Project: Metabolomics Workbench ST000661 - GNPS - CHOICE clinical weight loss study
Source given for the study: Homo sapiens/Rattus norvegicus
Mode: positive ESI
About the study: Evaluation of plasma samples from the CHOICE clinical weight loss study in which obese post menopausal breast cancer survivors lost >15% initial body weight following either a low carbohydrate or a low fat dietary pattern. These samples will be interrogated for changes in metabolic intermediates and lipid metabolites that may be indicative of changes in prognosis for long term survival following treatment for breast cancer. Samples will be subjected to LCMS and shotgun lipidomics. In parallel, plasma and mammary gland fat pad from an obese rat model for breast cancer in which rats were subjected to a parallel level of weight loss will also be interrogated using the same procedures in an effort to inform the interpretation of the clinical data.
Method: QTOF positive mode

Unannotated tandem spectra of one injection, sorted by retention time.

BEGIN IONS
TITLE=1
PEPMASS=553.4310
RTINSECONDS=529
119.0872 62
177.1674 35
183.1160 49
265.1933 34
267.2154 51
269.2227 57
335.2754 41
433.0231 43
473.3867 34
535.4238 100
END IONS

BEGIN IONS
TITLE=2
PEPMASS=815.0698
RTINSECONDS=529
184.0738 3
232.9835 3
324.9066 6
427.0111 50
445.0223 4
603.0277 95
621.0403 100
797.0574 56
815.0739 38
END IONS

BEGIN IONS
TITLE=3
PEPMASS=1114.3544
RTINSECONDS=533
281.0497 5
341.0133 3
355.0692 13
371.0992 10
429.0864 8
445.1148 7
503.1094 10
577.1231 6
1037.2623 18
1114.3553 100
END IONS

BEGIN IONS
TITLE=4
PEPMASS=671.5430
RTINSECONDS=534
195.0264 2
222.0782 1
264.2659 2
303.1962 2
356.0917 5
671.5475 100
END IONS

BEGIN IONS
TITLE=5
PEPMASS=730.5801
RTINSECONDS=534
184.0737 1
672.6289 56
730.5838 100
END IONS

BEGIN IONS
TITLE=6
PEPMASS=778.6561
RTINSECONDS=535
221.0491 22
461.2895 9
473.3298 45
491.3408 10
575.5051 8
725.6057 11
743.6219 89
760.6526 6
761.6384 9
778.6552 100
END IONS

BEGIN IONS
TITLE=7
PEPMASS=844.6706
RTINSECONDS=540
184.0726 49
195.0358 100
291.1152 11
441.2898 16
514.3588 11
647.4567 71
659.5966 17
784.6125 31
786.5996 38
827.7064 13
END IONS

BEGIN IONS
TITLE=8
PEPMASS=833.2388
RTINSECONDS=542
184.0767 4
221.0835 7
281.0507 7
282.0546 5
341.0151 5
355.0693 20
356.0693 15
430.1005 4
504.1054 5
833.2392 100
END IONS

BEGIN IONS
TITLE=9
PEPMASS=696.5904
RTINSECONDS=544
229.1932 10
311.2279 8
325.3083 11
369.3468 56
579.5363 28
581.5404 100
678.6723 12
679.5728 33
686.6504 74
696.5843 100
END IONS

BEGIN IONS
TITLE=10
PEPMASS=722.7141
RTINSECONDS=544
59.0641 14
59.0915 1
278.2861 2
368.3876 1
369.3501 3
451.2231 1
551.3193 1
646.6506 5
705.4955 3
722.7148 100
END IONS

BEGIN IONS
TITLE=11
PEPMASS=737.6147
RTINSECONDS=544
179.0019 8
180.0014 2
368.2306 2
431.2838 6
432.3012 2
433.2705 1
579.5298 22
702.5728 22
720.5942 4
737.6068 100
END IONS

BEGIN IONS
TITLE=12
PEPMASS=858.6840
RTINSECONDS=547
116.9689 10
184.0728 36
195.0354 100
646.6433 6
675.5259 2
763.5160 5
775.5543 6
793.5493 3
798.4950 3
798.6126 3
END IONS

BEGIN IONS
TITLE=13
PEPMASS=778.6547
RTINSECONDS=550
209.0105 4
221.0478 25
237.0431 5
461.2923 7
473.3295 29
491.3437 6
725.6160 12
743.6223 100
761.6402 11
778.6606 74
END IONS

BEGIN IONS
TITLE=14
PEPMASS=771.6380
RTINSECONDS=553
184.0719 27
478.1826 12
689.5706 49
706.4624 13
709.5399 21
711.5702 100
712.5718 11
713.5594 33
730.4390 58
754.4983 15
END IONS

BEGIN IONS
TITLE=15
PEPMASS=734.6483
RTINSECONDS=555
184.0731 27
365.2180 9
366.2113 17
369.3479 22
551.5090 8
669.3441 6
699.6221 7
699.6333 11
716.6242 13
734.6400 100
END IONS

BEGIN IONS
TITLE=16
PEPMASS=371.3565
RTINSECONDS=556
116.9685 50
134.9801 4
184.8544 6
195.0357 100
210.9110 4
268.9529 12
310.9977 12
329.0094 34
353.0461 6
371.3582 43
END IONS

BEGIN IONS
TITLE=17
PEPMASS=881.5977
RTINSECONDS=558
217.0168 4
319.2279 3
687.5671 100
761.4883 2
881.5913 41
END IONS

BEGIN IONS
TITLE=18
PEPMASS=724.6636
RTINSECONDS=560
59.0641 65
60.0853 15
361.2740 31
369.3495 31
549.4821 27
608.3770 53
664.4562 100
689.6302 85
706.5781 25
722.3497 56
END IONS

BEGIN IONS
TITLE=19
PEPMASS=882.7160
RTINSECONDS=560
195.0345 42
547.4703 26
571.4716 68
573.4861 100
575.5012 24
597.4842 12
600.5057 19
688.5696 29
822.5930 13
865.6859 36
END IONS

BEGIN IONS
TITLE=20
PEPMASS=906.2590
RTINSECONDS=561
207.0298 2
221.0844 4
281.0503 5
341.0172 6
355.0681 13
429.0885 18
503.1099 4
845.8920 1
889.2269 2
906.2598 100
END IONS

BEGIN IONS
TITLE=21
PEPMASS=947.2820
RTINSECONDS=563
59.0613 2
947.2790 100
END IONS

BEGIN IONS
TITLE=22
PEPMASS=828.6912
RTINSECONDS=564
184.0725 7
509.4667 4
645.4789 15
651.5607 9
719.6085 4
768.6394 7
769.4625 15
769.4904 3
811.6361 13
828.6907 100
END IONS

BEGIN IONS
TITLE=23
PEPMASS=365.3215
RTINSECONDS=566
81.0755 6
145.1007 2
157.0993 11
195.0348 7
197.1538 2
239.1808 5
365.3235 100
END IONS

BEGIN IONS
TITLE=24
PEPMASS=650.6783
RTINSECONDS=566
282.2758 2
282.3133 22
282.3451 1
286.3025 1
296.3335 3
300.3390 3
368.3848 10
382.4142 2
632.6640 22
650.6794 100
END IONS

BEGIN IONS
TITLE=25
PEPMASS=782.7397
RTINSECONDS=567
125.0011 4
184.0727 100
264.2684 15
502.5013 16
502.5291 3
599.4955 5
723.4957 14
747.6269 8
780.0552 4
782.7361 77
END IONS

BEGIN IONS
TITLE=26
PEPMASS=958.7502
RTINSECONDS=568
613.4816 6
623.5075 4
645.4869 3
647.5028 35
649.5155 16
649.5475 2
923.7200 2
941.6998 3
941.7290 11
958.7487 100
END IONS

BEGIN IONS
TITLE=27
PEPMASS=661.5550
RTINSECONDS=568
293.2104 14
439.3502 1
661.5488 100
END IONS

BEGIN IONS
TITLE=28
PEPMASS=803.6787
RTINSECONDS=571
221.0469 20
473.3285 30
491.3356 11
523.5318 10
725.6164 13
743.4529 8
743.6224 85
785.5945 11
785.6667 46
803.6758 100
END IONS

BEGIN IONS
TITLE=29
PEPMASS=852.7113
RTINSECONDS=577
184.0714 32
507.4408 49
531.4380 58
575.4843 41
597.4852 39
599.5020 47
625.5056 43
792.5615 29
801.6443 27
835.6811 100
END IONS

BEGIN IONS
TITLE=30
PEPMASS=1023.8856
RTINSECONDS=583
184.0727 12
195.0344 1
621.4893 1
695.4926 1
741.6258 1
767.6378 1
941.7214 1
1023.8802 100
END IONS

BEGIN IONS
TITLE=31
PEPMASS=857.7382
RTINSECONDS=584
195.0332 69
545.4486 72
601.5138 93
602.5027 57
762.4959 46
762.5245 64
774.5421 59
792.5611 100
797.4601 49
797.4964 50
END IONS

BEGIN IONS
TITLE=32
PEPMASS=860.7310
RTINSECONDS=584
547.4758 5
549.4882 72
551.5050 86
573.4872 13
577.5190 6
580.4434 9
800.4370 7
843.6984 18
843.7378 9
860.7287 100
END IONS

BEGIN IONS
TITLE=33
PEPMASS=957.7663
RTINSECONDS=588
603.5296 3
875.6738 3
875.7071 6
897.6898 8
899.7092 6
940.7379 5
947.7056 25
947.7393 6
954.6808 3
957.7728 100
END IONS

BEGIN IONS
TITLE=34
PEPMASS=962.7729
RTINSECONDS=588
431.3140 7
432.3163 6
625.5158 14
649.5178 14
651.5336 27
858.7021 6
860.6805 9
876.6760 5
945.7592 8
962.7825 100
END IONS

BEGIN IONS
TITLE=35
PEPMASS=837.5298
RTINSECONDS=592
237.2185 16
263.2384 10
519.4413 57
521.4538 100
545.4476 18
547.4758 95
573.4879 85
575.5044 14
601.5198 43
837.5181 21
END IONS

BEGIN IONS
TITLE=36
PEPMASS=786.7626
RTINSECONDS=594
184.0736 71
184.0945 3
185.0751 4
207.9986 5
236.2333 5
264.2676 16
516.5132 10
530.5292 16
784.0634 3
786.7664 100
END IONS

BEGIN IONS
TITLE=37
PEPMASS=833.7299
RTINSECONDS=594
59.0637 4
547.4738 4
573.4838 3
576.5048 3
578.5063 4
650.5107 3
757.5790 6
774.5577 9
815.6770 3
833.7277 100
END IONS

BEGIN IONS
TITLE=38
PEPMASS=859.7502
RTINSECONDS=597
195.0331 3
536.4720 3
599.4840 4
601.5105 7
601.5568 4
602.5267 6
603.5200 3
604.5255 10
605.4990 5
859.7459 100
END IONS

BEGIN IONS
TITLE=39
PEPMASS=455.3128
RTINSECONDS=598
181.0832 11
197.0811 46
261.0708 3
261.1289 7
271.1352 11
455.3140 100
END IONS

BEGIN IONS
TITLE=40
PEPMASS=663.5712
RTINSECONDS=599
327.0777 17
369.3514 23
439.2061 18
439.2572 15
495.2596 55
495.2759 36
551.3307 95
551.3492 17
607.3906 100
663.5753 92
END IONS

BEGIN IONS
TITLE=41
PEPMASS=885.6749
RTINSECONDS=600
263.2357 1
571.4743 3
573.4854 13
575.5039 7
597.4866 5
599.5015 11
601.5167 1
853.7303 2
882.8728 1
885.6760 100
END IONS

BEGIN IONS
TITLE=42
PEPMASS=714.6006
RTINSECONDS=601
135.1154 3
147.1158 4
161.1327 5
189.1664 3
217.1902 3
243.2084 4
367.3347 11
369.3509 100
385.3464 9
714.5984 48
END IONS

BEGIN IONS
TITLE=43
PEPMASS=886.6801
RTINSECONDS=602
573.4996 3
595.4651 8
597.4836 5
599.5007 7
619.4557 5
869.7156 11
869.7367 4
875.7061 100
875.7748 3
886.6738 40
END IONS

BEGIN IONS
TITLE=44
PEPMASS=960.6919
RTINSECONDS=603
875.7104 100
900.6958 6
902.7263 30
925.7831 3
943.7805 4
960.6866 95
END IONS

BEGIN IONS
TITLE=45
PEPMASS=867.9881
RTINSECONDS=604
550.4966 21
575.5041 21
578.5340 21
579.5302 100
580.5301 83
587.4944 21
602.5256 16
625.5155 22
850.7777 19
853.7695 32
END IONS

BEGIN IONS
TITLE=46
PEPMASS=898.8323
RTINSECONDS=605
597.4863 13
598.4899 35
599.4980 66
600.5059 72
601.5106 100
602.5213 47
603.5242 49
863.7398 8
881.7500 80
895.9185 4
END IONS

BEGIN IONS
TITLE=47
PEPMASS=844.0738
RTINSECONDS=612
184.0734 53
263.2523 16
650.0464 100
END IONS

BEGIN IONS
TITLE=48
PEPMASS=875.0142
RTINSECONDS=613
574.4908 23
575.4998 59
576.5059 96
577.5087 100
599.5031 24
600.5065 71
601.5096 85
602.5221 18
603.5242 22
857.7497 69
END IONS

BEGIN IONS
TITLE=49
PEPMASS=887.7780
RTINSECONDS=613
574.4907 6
575.5004 15
576.5067 22
577.5092 23
599.5028 6
600.5062 15
601.5123 21
602.5157 5
603.5239 6
887.7702 100
END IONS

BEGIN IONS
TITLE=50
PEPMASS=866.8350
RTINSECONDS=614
262.2555 3
264.2688 12
551.5060 2
584.5749 2
585.4911 2
586.5930 17
600.5029 2
612.6172 2
856.7499 3
866.8301 100
END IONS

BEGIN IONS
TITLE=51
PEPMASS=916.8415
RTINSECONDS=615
262.2507 8
575.4993 17
599.5010 73
601.5162 93
603.5327 43
605.5484 46
612.6082 10
881.7575 20
898.8577 20
916.8420 100
END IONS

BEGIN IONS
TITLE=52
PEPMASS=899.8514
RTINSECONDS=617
576.5060 16
599.5021 50
600.5063 87
601.5178 62
602.5211 100
603.5342 19
604.5369 36
626.5213 18
864.7516 10
882.7615 76
END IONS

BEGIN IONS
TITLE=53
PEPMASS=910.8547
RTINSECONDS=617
577.5186 50
589.5191 100
600.5090 18
602.5190 22
611.4999 37
613.5170 22
623.5035 20
637.5164 21
892.8462 21
893.7560 46
END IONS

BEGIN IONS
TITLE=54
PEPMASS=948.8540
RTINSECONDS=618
311.2366 5
339.2892 6
601.5178 33
603.5329 100
625.5171 6
627.5316 9
649.5176 50
651.5335 8
931.7731 23
945.7929 4
END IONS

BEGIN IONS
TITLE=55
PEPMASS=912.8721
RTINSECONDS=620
599.5025 19
601.5219 8
613.5192 10
615.5325 34
630.6182 24
632.6353 26
854.7305 10
894.8585 16
895.7726 16
912.8687 100
END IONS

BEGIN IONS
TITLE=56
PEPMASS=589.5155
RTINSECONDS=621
67.0631 3
95.0870 2
135.1173 1
201.0496 11
395.0647 15
395.0784 5
395.0857 5
589.5162 100
END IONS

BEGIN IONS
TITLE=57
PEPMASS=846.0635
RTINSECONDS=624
221.0461 25
237.2409 17
537.4874 13
551.4959 13
589.6036 27
743.6320 100
END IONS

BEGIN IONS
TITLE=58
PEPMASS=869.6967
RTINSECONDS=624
262.2513 14
263.2566 7
264.2682 73
587.5981 7
612.5976 15
612.6221 7
613.6035 15
853.7227 100
853.7426 22
869.6863 82
END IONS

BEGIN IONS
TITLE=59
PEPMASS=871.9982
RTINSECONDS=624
264.2718 69
265.2704 49
575.5027 44
576.5067 100
577.5356 89
589.5796 56
601.5085 51
613.5948 69
615.4806 34
615.6136 92
END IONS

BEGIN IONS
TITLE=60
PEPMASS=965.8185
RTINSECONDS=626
59.0653 7
601.5185 8
603.5325 11
651.5243 6
651.5505 7
879.7421 5
880.7477 97
905.7561 12
907.7560 14
965.8289 100
END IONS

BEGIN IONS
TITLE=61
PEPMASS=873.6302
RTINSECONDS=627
263.2321 14
264.2643 12
575.5027 100
576.5158 20
577.5203 95
600.5277 21
601.5183 90
856.7443 14
857.7555 21
868.7480 81
END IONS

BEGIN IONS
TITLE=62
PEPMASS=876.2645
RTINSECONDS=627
263.2365 3
575.5024 46
576.5060 88
577.5176 43
578.5213 83
601.5184 43
602.5215 100
603.5329 4
604.5349 9
858.7596 16
END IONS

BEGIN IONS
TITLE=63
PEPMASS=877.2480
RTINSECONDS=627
575.5011 25
576.5042 76
577.5117 100
578.5218 74
579.5251 72
601.5184 19
602.5203 76
603.5246 91
605.5388 9
859.7640 21
END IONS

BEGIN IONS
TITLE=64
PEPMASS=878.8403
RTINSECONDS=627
576.5066 37
577.5131 62
578.5146 97
579.5190 100
580.5268 66
581.5333 29
602.5239 30
603.5203 64
604.5264 93
605.5330 50
END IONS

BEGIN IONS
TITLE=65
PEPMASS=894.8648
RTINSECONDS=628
262.2523 3
264.2678 17
578.5169 1
579.5347 1
612.5997 5
614.6236 17
624.5067 1
859.7156 1
881.7474 5
894.8613 100
END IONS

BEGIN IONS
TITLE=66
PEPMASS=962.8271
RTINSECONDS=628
601.5194 11
615.5258 5
617.5470 12
634.6412 7
643.5750 7
649.5129 7
663.5320 5
944.8848 6
945.7853 9
962.8156 100
END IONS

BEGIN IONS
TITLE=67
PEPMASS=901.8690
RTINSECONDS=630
577.5177 21
578.5219 37
600.5060 27
601.5189 52
602.5219 100
603.5340 42
604.5373 82
627.5328 17
628.5385 42
884.7787 46
END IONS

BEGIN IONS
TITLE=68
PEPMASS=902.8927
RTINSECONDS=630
578.5215 33
579.5272 35
601.5135 47
602.5221 76
603.5278 100
604.5386 61
605.5422 68
628.5389 29
629.5423 36
885.7795 56
END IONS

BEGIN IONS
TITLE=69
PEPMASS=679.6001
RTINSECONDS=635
105.0728 2
147.1128 3
149.1335 1
311.2557 24
369.3549 8
382.3485 4
581.5333 5
679.5970 100
END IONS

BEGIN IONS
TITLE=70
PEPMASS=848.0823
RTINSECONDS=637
109.1010 5
135.1154 5
223.0466 20
574.4914 100
576.5063 47
577.5216 66
591.5396 37
830.7332 39
END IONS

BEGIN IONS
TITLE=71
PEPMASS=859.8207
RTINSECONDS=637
265.2516 3
313.2755 4
339.2888 3
529.4997 3
575.5092 5
577.5178 100
579.5368 7
603.5340 64
841.7687 8
855.7336 3
END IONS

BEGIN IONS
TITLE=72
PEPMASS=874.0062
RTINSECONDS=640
574.4840 29
575.4990 80
576.5029 100
576.5392 23
591.5341 65
591.5544 20
600.5026 53
601.5178 53
603.5279 58
856.7530 67
END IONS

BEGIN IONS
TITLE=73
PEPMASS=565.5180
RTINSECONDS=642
116.9661 2
137.1342 3
195.0339 13
310.9910 4
329.0111 4
371.0522 31
371.0848 10
565.5186 100
END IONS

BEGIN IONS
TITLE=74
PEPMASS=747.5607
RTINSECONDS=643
135.1154 4
147.1183 2
161.1329 2
175.1471 2
319.1938 26
369.3505 28
379.2166 10
379.2840 2
671.5881 3
747.5604 100
END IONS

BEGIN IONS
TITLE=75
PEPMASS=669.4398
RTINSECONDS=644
165.1620 4
239.0015 10
369.3505 47
370.3532 100
371.3576 97
372.3676 12
END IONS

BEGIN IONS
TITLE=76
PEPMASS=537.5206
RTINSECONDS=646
145.1050 4
537.5214 100
END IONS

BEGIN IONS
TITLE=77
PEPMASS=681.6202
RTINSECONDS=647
281.0183 3
309.0403 3
313.2729 21
369.3529 4
383.3631 6
384.3717 13
591.3787 2
621.3214 5
679.4887 2
681.6166 100
END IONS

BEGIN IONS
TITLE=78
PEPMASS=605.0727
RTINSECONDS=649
217.0182 100
218.9966 4
268.2731 4
411.0492 76
587.0430 17
605.0811 14
END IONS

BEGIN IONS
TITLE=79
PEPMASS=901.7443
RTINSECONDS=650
601.5164 10
601.5521 2
602.5238 19
603.5282 5
604.5325 8
628.5493 2
884.7593 2
885.7265 2
885.7783 11
901.7436 100
END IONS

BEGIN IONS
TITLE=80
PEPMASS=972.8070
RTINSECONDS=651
577.5298 3
601.5062 3
603.5348 23
605.5496 30
607.5746 3
672.5984 2
673.6013 4
674.6156 3
871.7718 9
972.8031 100
END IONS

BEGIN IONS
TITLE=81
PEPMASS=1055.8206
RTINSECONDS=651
195.0360 11
580.5444 4
872.7613 1
873.7614 4
909.8036 6
912.7833 4
972.8036 3
972.8531 3
1052.5046 1
1055.8323 100
END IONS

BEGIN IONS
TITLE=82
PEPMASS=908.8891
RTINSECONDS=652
59.0641 21
578.5270 10
579.5335 38
601.5183 27
607.5560 9
608.5600 16
609.5696 11
634.5844 10
635.5883 13
871.7723 100
END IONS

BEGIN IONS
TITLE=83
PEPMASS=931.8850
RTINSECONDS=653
576.5058 14
602.5243 15
603.5353 31
604.5350 60
630.5515 25
631.5650 46
632.5688 100
633.5808 16
634.5839 33
658.5845 14
END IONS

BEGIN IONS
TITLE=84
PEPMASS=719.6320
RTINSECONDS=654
135.1096 4
137.1310 4
147.1179 6
179.1769 5
247.2454 7
369.3547 83
659.6229 27
673.5754 9
673.6176 15
719.6294 100
END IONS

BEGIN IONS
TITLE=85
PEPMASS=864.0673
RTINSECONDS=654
563.5398 48
564.5002 3
564.5418 100
577.5159 18
578.5226 27
589.5541 27
590.5583 94
604.5366 3
846.7998 21
846.8324 3
END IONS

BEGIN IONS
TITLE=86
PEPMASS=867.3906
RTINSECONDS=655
579.5343 100
580.5359 16
END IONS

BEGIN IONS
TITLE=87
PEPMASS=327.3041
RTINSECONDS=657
121.0987 5
133.1053 11
153.0701 8
159.1183 4
201.1592 9
217.1967 9
224.9785 16
224.9850 28
267.0028 8
327.3051 100
END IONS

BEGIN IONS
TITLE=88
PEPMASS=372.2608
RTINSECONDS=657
116.9682 62
117.9750 36
195.0356 100
196.0384 90
261.2555 39
269.9565 30
312.0058 26
330.0092 80
354.0369 28
355.1060 34
END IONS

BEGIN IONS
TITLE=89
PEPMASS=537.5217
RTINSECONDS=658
57.0717 3
71.0867 3
99.1233 20
281.0613 11
537.5266 100
END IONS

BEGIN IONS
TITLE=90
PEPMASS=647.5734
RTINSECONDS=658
81.0735 1
279.2310 1
361.2662 2
389.2719 1
645.5314 7
647.5761 100
END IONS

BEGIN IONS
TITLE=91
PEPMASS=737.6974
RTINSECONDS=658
178.9991 3
289.2877 2
355.3319 3
367.3388 2
369.3513 5
381.3537 3
431.2881 3
579.5334 11
702.5764 11
737.6953 100
END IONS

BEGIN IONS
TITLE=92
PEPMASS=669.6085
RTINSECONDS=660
135.1184 2
147.1157 4
161.1319 3
175.1475 2
287.2770 2
369.3516 73
370.3550 100
END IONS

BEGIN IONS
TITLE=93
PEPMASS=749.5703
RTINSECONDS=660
119.0879 3
133.0992 3
135.1161 3
203.1855 7
321.2065 20
369.3555 59
381.2289 11
749.5710 100
END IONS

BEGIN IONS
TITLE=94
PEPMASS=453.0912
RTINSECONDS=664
217.0170 27
259.0649 100
259.0912 6
453.0958 39
END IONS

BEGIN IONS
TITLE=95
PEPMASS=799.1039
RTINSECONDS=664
217.0177 55
393.0380 5
411.0466 100
587.0467 6
587.0698 3
605.0414 3
605.0781 32
781.0858 3
799.1084 16
END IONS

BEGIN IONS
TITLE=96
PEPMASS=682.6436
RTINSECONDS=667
147.1155 10
215.1797 6
281.0151 5
309.0576 10
369.3504 100
383.3671 61
591.3668 6
622.3241 10
664.4604 8
682.6484 49
END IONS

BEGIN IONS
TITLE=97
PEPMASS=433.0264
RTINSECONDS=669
195.0360 18
195.0440 2
196.0419 5
197.0381 18
239.0004 100
239.0278 5
433.0307 30
END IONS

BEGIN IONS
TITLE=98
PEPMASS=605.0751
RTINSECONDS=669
217.0182 100
411.0480 82
412.0747 5
437.9728 3
587.0447 7
605.0714 19
END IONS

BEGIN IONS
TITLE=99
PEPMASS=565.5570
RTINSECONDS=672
57.0739 2
99.1220 2
116.9704 2
195.0354 16
268.9472 7
310.9979 4
329.0067 9
369.8806 2
371.0565 57
565.5551 100
END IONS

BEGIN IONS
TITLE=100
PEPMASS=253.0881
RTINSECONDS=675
59.0642 44
88.9383 3
114.9530 3
116.9686 84
134.9789 6
152.9890 3
195.0360 100
253.0897 9
END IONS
